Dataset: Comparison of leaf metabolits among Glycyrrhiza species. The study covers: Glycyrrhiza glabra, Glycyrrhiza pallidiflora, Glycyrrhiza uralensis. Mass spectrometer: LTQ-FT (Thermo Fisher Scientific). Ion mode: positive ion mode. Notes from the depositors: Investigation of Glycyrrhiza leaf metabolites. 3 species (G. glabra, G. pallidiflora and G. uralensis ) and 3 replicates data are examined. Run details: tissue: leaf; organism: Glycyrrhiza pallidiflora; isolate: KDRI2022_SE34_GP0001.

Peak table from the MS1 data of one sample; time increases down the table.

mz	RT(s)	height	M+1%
395.147	2367	2.2e5	14
373.165	2367	1.4e5	-
923.501	2368	2.1e5	52
1051.549	2371	3.4e5	68
378.035	2371	2.0e5	14
1086.586	2371	2.0e5	57
743.438	2371	1.1e5	37
376.038	2379	2.5e5	19
941.512	2379	2.4e5	46
1045.488	2379	1.3e5	54
1067.542	2379	1.2e5	53
1045.560	2381	6.1e5	57
939.496	2387	3.8e5	54
663.374	2395	2.7e5	46
943.469	2398	4.1e5	49
943.507	2398	3.2e5	51
943.528	2400	1.4e6	55
675.267	2400	1.6e5	31
965.510	2403	2.8e5	49
317.066	2403	1.2e5	-
504.281	2408	1.7e5	27
509.236	2408	1.4e5	20
1045.560	2411	1.2e5	58
376.038	2414	2.4e5	-
553.299	2416	1.4e5	28
513.306	2416	1.2e5	20
609.281	2420	3.3e5	38
378.035	2420	1.9e5	-
1123.679	2420	1.8e5	-
387.108	2420	1.6e5	-
810.416	2420	1.5e5	90
235.181	2422	1.2e5	-
564.338	2440	2.7e5	30
899.501	2440	2.3e5	47
569.294	2440	1.7e5	31
905.491	2440	1.4e5	58
913.517	2447	2.2e5	59
665.390	2452	1.7e5	28
941.512	2454	3.0e5	48
1124.683	2454	1.2e5	-
